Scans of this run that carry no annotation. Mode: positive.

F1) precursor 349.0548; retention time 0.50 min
137.045 100
136.062 45
97.029 13
138.054 7
281.094 4
246.899 3
136.952 2
262.015 2
238.884 2
329.039 2
240.871 2
130.050 2
306.962 2
152.059 2

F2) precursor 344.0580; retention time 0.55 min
170.046 100
122.070 43
272.856 43
324.159 43
172.044 40
215.961 36
253.023 35
97.029 34
231.051 34
215.018 33
247.009 33
339.951 33
113.033 31
255.045 31

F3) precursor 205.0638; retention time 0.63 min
205.067 100
102.036 45
177.009 22
176.987 21
158.973 19
181.034 19
142.951 17
85.011 16
132.960 16
163.014 16
87.005 14
95.015 14
151.067 14
188.039 14

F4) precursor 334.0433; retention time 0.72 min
334.040 100
130.051 25
288.063 20
84.044 18
149.064 15
224.978 15
158.979 13
291.820 13
251.993 12
123.036 11
185.034 11
191.953 11
212.977 11
210.964 11

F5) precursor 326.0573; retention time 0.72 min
326.054 100
257.082 22
201.027 19
289.002 13
110.061 12
173.000 12
243.993 12
193.029 11
185.130 11
269.104 11
273.140 11
99.054 11
101.102 11
85.028 10

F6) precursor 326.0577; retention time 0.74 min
326.057 100
136.042 22
164.018 15
257.086 14
237.035 13
218.873 11
280.995 11
136.971 11
286.039 11
307.154 11
231.919 10
253.035 10
324.027 10
131.002 10

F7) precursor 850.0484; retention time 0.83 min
808.004 100
850.048 36
543.966 13
809.012 13
359.950 10
807.858 8
649.295 7
583.977 7
433.839 6
451.958 6
672.654 6
299.108 6
443.868 6
462.999 6

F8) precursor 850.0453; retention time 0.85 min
808.000 100
809.017 19
850.049 18
822.319 9
227.931 9
563.960 9
543.960 8
807.935 8
655.939 7
633.199 6
653.325 6
183.954 5
580.937 5
604.263 5

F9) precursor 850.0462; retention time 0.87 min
808.004 100
675.978 44
808.992 34
850.045 24
563.962 13
187.982 11
137.044 11
236.958 9
360.974 9
773.864 9
356.934 9
452.929 9
582.850 9
451.953 8

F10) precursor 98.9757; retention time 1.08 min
98.976 100

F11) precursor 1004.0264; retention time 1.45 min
944.001 100
440.058 18
735.402 18
944.991 17
945.044 16
801.456 15
946.006 13
497.815 12
83.025 12
773.144 12
806.389 11
514.919 11
561.062 10
713.328 10

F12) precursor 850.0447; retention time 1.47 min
808.002 100
808.998 23
675.995 13
281.979 11
348.982 10
245.017 8
607.287 8
206.976 8
317.933 8
756.867 8
239.945 8
523.952 8
781.925 8
423.152 7

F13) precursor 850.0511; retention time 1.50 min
808.011 100
850.051 60
809.015 20
808.923 11
262.947 10
543.959 10
749.258 10
299.931 9
754.369 9
808.975 8
631.378 8
652.962 8
712.841 8
154.997 8

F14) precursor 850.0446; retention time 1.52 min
808.001 100
850.043 18
809.017 17
563.976 13
608.923 12
663.699 11
471.957 11
406.754 10
480.015 10
671.806 10
580.726 9
359.955 9
448.043 9
285.022 8

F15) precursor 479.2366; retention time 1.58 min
479.235 100
473.236 12
134.043 11
310.948 10
130.113 9
249.075 9
449.362 8
447.038 8
401.871 8
223.117 7
194.122 7
281.961 7
387.890 7
437.857 6

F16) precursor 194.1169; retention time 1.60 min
194.115 100
171.988 27
135.044 24
89.061 14
130.972 10
133.088 10
148.972 10
190.126 9
172.980 9
132.958 9
136.059 9
147.023 8
110.005 7
190.000 7

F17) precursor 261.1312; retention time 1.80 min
261.132 100
195.018 15
177.007 14
86.096 13
132.092 12
103.000 10
158.999 10
219.019 8
116.967 7
129.098 7
84.078 7
257.046 7
116.984 6
251.011 6

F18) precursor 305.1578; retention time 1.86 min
305.156 100
196.092 12
263.908 11
85.047 8
86.060 8
263.129 8
279.987 7
131.027 6
113.060 6
116.069 5
252.102 5
284.143 5
289.049 5
221.983 5

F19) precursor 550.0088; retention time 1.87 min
526.990 100
527.485 32
115.960 20
129.102 17
356.208 11
526.511 11
547.761 10
525.995 10
517.225 9
538.506 9
547.238 9
527.998 8
531.506 8
115.941 7

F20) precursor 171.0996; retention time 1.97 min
171.101 100
159.043 17
132.027 15
165.004 14
128.986 14
159.019 14
98.975 12
134.984 12
125.988 12
152.120 11
120.090 11
121.003 11
166.001 11
167.016 11

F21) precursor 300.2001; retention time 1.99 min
300.201 100
193.140 54
145.049 16
202.104 15
102.092 11
155.107 9
115.059 8
238.980 7
133.056 7
163.081 7
261.041 7
252.887 6
281.931 6
163.006 6

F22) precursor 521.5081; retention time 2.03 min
507.495 100
518.627 65
498.498 57
518.960 47
508.020 34
129.102 31
394.163 23
102.060 21
511.867 21
233.936 20
456.877 20
396.955 19
499.472 19
300.670 18

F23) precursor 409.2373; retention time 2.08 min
409.239 100
120.083 23
354.068 14
407.210 13
342.693 12
383.353 12
340.201 11
341.839 11
244.877 10
245.135 10
256.972 10
129.104 10
338.934 10
358.213 9

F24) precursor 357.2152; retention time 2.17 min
357.218 100
250.156 94
216.122 93
202.110 37
123.116 31
143.094 29
159.064 28
124.123 16
188.999 12
274.014 12
217.129 12
184.137 12
262.051 12
355.245 11

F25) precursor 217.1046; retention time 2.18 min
217.103 100
174.983 16
132.957 15
142.953 15
206.074 13
151.835 12
188.023 9
173.988 9
192.983 9
102.970 8
146.057 8
195.007 8
169.940 8
170.095 7

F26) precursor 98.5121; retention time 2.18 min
96.010 100
87.005 72
86.005 29
82.998 15
88.952 9
90.948 6

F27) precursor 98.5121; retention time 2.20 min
87.003 100
96.011 92
95.011 61
77.998 40
78.013 38
86.005 28
88.952 22

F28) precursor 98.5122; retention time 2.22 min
96.008 100
87.004 48
90.946 13

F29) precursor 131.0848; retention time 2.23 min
131.087 100
103.055 21
113.962 19
115.053 18
100.997 14
117.066 12
120.965 7
86.098 5

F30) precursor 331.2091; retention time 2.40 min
331.210 100
205.106 29
189.044 18
143.097 18
307.018 16
173.122 15
164.036 14
141.090 13
230.041 13
162.990 13
218.017 12
221.076 12
301.722 12
329.141 10

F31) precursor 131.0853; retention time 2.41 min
131.085 100
86.097 8
113.963 8
116.061 7
85.066 4

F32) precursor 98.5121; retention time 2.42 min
87.005 100
96.010 21
95.014 18
90.948 11

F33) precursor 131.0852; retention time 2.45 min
131.085 100
86.097 40
127.953 12
90.056 11
115.051 8
102.997 7
129.051 6

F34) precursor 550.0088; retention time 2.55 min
526.995 100
133.969 20
527.490 14
115.960 12
538.515 7
351.946 7
537.994 7
418.053 6
539.503 6
334.001 6
243.073 6
547.517 6
140.081 5
245.930 5

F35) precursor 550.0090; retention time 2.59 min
526.993 100
527.495 27
133.970 21
538.508 13
526.503 12
527.994 12
177.115 11
525.985 10
115.961 10
545.949 10
247.931 9
394.458 8
539.004 8
341.943 8

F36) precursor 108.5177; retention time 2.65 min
107.006 100
78.000 87
96.006 47

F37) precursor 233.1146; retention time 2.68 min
233.112 100
145.100 11
118.993 10
152.958 10
215.140 10
217.097 9
192.945 9
77.007 8
117.071 7
107.103 7
131.971 6
212.955 6

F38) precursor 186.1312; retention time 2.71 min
163.116 100
181.123 38
186.133 33
145.103 23
98.977 17
164.037 12
184.004 11
137.100 10
163.012 10
77.012 9
83.017 9
142.966 9
121.031 9
116.000 9

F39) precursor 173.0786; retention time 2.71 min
173.077 100
149.942 38
155.975 19
150.013 17
131.930 13
154.076 13
151.942 9
84.952 8
137.140 8
105.971 8
167.955 8
166.983 7
111.080 6
143.973 6

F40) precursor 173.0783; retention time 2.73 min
173.077 100
149.942 40
131.929 40
155.974 24
133.926 14
97.972 14
150.966 13
115.962 11
132.956 11
154.996 11
126.041 10
151.069 10
131.969 6

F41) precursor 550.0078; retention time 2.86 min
526.993 100
527.483 32
531.497 26
246.915 24
115.957 19
117.961 18
133.954 16
540.025 16
74.931 15
233.168 15
365.673 15
135.000 14
491.038 14
507.486 14

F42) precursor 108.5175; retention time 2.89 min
87.003 100
86.009 27

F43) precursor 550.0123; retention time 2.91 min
526.995 100
527.489 45
526.511 22
351.946 16
540.495 13
229.920 13
341.921 13
245.948 12
501.013 12
528.990 12
335.141 12
420.895 11
445.116 11
310.117 11

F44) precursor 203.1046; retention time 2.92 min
203.101 100
81.070 25
190.001 16
158.986 15
86.975 13
138.056 13
118.972 13
178.980 13
155.054 12
120.052 11
147.118 11
97.082 9
154.991 9
190.089 9

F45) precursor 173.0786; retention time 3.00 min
173.079 100
131.930 50
149.939 28
153.948 11
167.945 9
149.915 9
154.017 9
128.972 8
151.931 8
154.983 7
150.965 5

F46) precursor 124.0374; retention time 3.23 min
124.040 100
75.890 41
112.016 30
119.952 30
113.963 27
80.050 23
84.958 22

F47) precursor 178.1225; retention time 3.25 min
178.124 100
167.027 13
116.985 12
130.017 11
154.950 9
147.956 9
97.992 8
150.090 8
119.048 6
145.045 5
152.847 5

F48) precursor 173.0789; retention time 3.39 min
173.080 100
131.931 18
153.961 12
149.944 12
170.960 12
132.953 10
133.969 10
154.955 10
102.971 8

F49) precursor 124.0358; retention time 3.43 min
113.968 100
80.051 40
106.027 37

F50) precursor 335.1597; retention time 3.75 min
335.161 100
322.797 12
155.043 11
332.211 10
217.089 10
333.277 10
112.038 10
321.895 10
263.010 10
275.904 9
93.068 9
281.979 9
208.118 8
234.928 8

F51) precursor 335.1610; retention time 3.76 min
335.158 100
80.950 12
297.246 12
322.168 9
291.062 9
127.108 9
116.069 6
282.893 6
191.026 5
273.066 5
132.986 5
230.927 5
273.125 5
149.051 5

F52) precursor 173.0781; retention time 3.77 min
173.079 100
131.928 19
76.028 15
95.029 13
163.049 11
137.963 10
155.971 9
153.959 8
97.098 7
169.980 6
126.924 6
132.956 6

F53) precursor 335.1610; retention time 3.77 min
335.162 100
315.903 14
272.072 13
176.009 13
142.993 12
195.181 12
333.101 12
108.044 12
149.063 12
273.884 11
314.113 11
124.056 10
292.898 10
331.904 10

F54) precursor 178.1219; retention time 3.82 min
178.125 100
162.181 17
161.989 14
155.981 13
135.928 12
168.220 12
91.053 11
165.992 10
96.935 10
142.976 10
140.986 10
173.973 9
149.024 8
171.967 7

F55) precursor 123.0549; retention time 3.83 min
123.056 100
113.961 9

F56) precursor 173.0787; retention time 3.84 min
173.077 100
160.082 15
168.985 14
155.977 12
151.080 9
168.909 9
131.954 8
149.939 8
128.105 8
153.959 8
149.954 7
131.930 6
152.019 6
156.109 6

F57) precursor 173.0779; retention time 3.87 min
173.079 100
131.929 29
149.120 14
162.042 10
129.992 10
159.117 9
167.952 9
155.973 8
90.905 8
144.977 8
125.963 7
169.946 7

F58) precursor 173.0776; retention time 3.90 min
173.078 100
145.031 13
149.937 12
150.015 12
156.053 12
141.947 11
145.076 10
169.942 10
153.939 9
137.133 8
159.953 8
153.958 7
128.957 7
140.039 7

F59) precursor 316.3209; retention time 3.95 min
316.323 100
102.092 15
238.908 11
299.033 11
106.076 10
264.305 10
234.977 10
223.066 9
247.271 9
209.119 9
215.081 8
314.727 8
285.183 7
170.914 7

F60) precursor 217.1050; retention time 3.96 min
217.106 100
143.078 11
98.976 7
173.977 7
133.959 6
173.968 6
149.084 5
212.004 5
192.915 5
151.942 5
174.962 4
192.964 4

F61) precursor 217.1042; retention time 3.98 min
217.105 100
133.929 18
155.946 11
107.051 11
189.975 9
190.080 9
150.989 6
174.979 6
189.054 5
175.915 4

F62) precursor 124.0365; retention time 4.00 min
124.040 100
112.017 57
90.941 39
117.957 39

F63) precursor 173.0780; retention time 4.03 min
173.078 100
167.972 14
157.014 10
140.089 9
131.928 8
162.042 6
149.940 5
154.987 5
140.975 5
151.945 4

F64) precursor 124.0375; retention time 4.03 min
124.039 100
80.046 39
113.964 21

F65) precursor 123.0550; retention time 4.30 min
123.055 100
117.957 5

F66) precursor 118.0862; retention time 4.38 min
118.086 100
117.070 19
116.974 17
117.027 6
117.898 4
118.123 3
117.959 3

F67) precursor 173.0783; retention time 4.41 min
173.079 100
155.977 24
131.022 10
133.921 10
155.105 9
168.978 8
155.001 8
131.932 5

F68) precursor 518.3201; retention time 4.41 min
518.325 100
459.252 53
104.106 47
488.702 19
510.013 16
199.015 13
452.698 12
382.102 11
428.813 11
412.146 10
470.984 10
314.997 9
507.502 9
184.072 9

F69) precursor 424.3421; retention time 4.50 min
424.344 100
85.029 16
365.247 8
315.163 5
125.035 4
386.904 4
239.132 4
240.016 4
125.098 3
179.146 3
147.118 3
263.139 3
292.955 3
348.991 3

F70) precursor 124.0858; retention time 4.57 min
124.085 100
115.962 38
80.018 33
92.023 29
80.051 20
84.951 19
90.948 17

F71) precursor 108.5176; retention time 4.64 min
87.002 100
93.057 76
75.050 42

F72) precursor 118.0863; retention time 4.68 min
118.085 100
116.970 11
117.068 6
117.979 5

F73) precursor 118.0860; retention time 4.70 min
118.085 100
115.094 8

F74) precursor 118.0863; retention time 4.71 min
118.087 100
111.956 4

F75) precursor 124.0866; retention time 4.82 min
124.088 100
113.964 14
112.033 7

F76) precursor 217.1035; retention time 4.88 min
217.105 100
176.962 12
184.024 8
169.949 7
198.983 7
160.907 6
187.145 6
193.990 6
156.895 5
153.940 5
192.978 4
200.945 4
212.979 4
92.903 2

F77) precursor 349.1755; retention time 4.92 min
349.175 100
189.164 13
261.085 12
195.075 11
90.968 10
323.023 10
278.958 10
175.061 9
337.102 9
200.955 9
242.040 9
309.048 9
131.002 8
189.943 8

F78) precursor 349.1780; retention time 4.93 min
349.179 100
136.065 10
181.927 8
176.922 7
339.994 7
329.290 7
140.894 6
166.073 6
289.081 6
238.976 6
320.364 6
266.933 6
286.837 6
302.087 6

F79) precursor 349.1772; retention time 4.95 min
349.180 100
151.095 7
209.958 7
277.887 5
302.937 5
206.106 4
300.992 4
157.015 4
173.093 4
306.937 4
135.000 4
101.075 4
137.046 4
347.169 4

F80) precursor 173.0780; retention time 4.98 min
173.080 100
155.974 29
131.927 18
154.970 14
132.887 10
156.972 10
153.960 9
160.015 9
104.991 8
167.953 8
117.069 6
131.973 6
110.914 5

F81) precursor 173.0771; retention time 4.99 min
173.079 100
149.967 12
156.016 10
167.998 10
132.972 9
163.973 8
130.983 6
131.927 6
157.094 6
132.092 5
147.134 5
150.015 4

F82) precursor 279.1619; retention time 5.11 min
149.022 100
205.087 21
192.917 18
233.152 18
141.053 17
174.902 16
129.042 15
150.025 15
275.904 14
231.944 13
120.019 12
164.105 12
237.059 12
260.123 12

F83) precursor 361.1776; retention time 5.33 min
361.178 100
295.265 10
229.026 9
330.096 9
258.930 8
334.858 8
80.949 7
252.937 7
303.064 7
334.821 7
356.198 6
84.082 6
319.113 6
343.209 6

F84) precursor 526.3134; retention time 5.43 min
341.303 100
524.374 99
526.318 80
184.072 74
106.051 61
508.303 39
421.265 34
104.106 33
155.008 25
354.294 22
88.045 21
89.057 21
411.016 18
342.316 16

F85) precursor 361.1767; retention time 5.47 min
361.176 100
130.079 13
189.087 11
299.079 10
241.114 9
251.910 9
259.044 9
291.957 9
359.161 9
318.166 8
166.060 8
347.874 7
162.912 6
248.916 6

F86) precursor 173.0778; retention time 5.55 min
173.079 100
151.967 16
149.956 16
150.012 12
130.962 11
149.942 9
89.905 9
151.947 9
167.979 8
132.931 7
137.963 7
133.930 6
154.201 4

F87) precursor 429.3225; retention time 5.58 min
429.319 100
395.774 9
398.013 9
259.091 9
169.055 8
229.062 7
289.037 7
363.203 7
427.017 7
228.963 6
255.851 6
404.875 6
111.045 6
235.895 6

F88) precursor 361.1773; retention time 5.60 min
359.270 100
317.919 97
102.051 94
240.160 94
294.982 94
307.894 91
243.035 87
142.022 81
236.859 81
301.893 75
178.977 69
337.210 69
189.076 66
248.909 66

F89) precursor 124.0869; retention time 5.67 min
124.087 100
79.054 12

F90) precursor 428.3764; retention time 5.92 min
428.373 100
85.028 15
220.879 4
97.064 4
258.876 3
312.993 3
409.988 3
267.281 3
409.003 3
410.232 3
117.975 3
251.029 3
425.714 2
203.121 2

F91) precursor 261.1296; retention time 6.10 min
261.131 100
237.891 12
246.051 11
254.894 11
245.157 10
133.062 10
162.997 10
236.901 10
222.956 9
190.866 8
220.129 8

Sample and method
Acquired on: maXis
Run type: pooled QC
Data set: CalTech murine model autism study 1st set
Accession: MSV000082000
